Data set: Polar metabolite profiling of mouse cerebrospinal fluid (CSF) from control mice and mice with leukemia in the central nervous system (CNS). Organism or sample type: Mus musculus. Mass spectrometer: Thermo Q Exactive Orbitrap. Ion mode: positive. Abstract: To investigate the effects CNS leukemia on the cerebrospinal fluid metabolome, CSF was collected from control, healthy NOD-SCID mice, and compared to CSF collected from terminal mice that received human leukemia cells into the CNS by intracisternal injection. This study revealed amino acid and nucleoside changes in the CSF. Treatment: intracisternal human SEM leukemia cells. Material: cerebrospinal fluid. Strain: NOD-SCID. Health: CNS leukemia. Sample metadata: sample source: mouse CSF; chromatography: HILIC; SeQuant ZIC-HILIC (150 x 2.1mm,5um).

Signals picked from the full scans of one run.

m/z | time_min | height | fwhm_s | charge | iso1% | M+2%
502.837 | 17.69 | 1.5e6 | 21 | - | - | -
480.856 | 17.69 | 1.3e6 | 21 | - | - | -
608.801 | 17.69 | 1.2e6 | 21 | - | - | -
268.901 | 17.69 | 1.1e6 | 24 | - | - | -
564.837 | 17.69 | 1.1e6 | 21 | - | - | -
648.819 | 17.69 | 1.0e6 | 19 | - | - | -
630.783 | 17.69 | 1.0e6 | 19 | - | - | -
396.873 | 17.69 | 9.2e5 | 21 | - | - | -
714.765 | 17.69 | 9.1e5 | 19 | - | - | -
754.783 | 17.69 | 5.8e5 | 19 | - | - | -
626.837 | 17.69 | 5.7e5 | 13 | - | - | -
900.765 | 17.69 | 5.5e5 | 19 | - | - | -
776.765 | 17.69 | 4.9e5 | 19 | - | - | -
922.748 | 17.69 | 4.0e5 | 21 | - | - | -
374.866 | 17.69 | 3.1e5 | 14 | - | - | -
518.811 | 17.69 | 2.6e5 | 21 | - | - | -
144.932 | 17.69 | 2.5e5 | 21 | - | - | -
292.907 | 17.69 | 2.5e5 | 21 | - | - | -
624.749 | 17.69 | 2.2e5 | 11 | - | - | -
504.835 | 17.69 | 1.9e5 | 16 | - | - | -
142.969 | 17.69 | 1.3e5 | 11 | - | - | -
542.856 | 17.72 | 1.0e6 | 17 | - | - | -
692.783 | 17.72 | 1.0e6 | 21 | - | - | -
228.909 | 17.72 | 5.5e5 | 22 | - | - | -
710.819 | 17.72 | 4.1e5 | 21 | - | - | -
584.757 | 17.72 | 3.9e5 | 18 | - | - | -
464.818 | 17.72 | 3.0e5 | 16 | - | - | -
194.115 | 17.72 | 2.6e5 | 29 | - | - | -
80.954 | 17.72 | 2.5e5 | 27 | - | - | -
854.739 | 17.72 | 1.8e5 | 10 | - | - | -
378.878 | 17.72 | 1.2e5 | 13 | - | - | -
518.785 | 17.74 | 3.5e5 | 19 | - | - | -
144.921 | 17.74 | 3.0e5 | 11 | - | - | -
434.829 | 17.74 | 2.8e5 | 19 | - | - | -
580.809 | 17.74 | 2.7e5 | 14 | - | - | -
708.756 | 17.74 | 2.3e5 | 13 | - | - | -
148.087 | 17.74 | 1.8e5 | 62 | - | - | -
690.720 | 17.74 | 1.8e5 | 13 | - | - | -
398.872 | 17.74 | 1.7e5 | 21 | - | - | -
374.855 | 17.74 | 1.5e5 | 11 | - | - | -
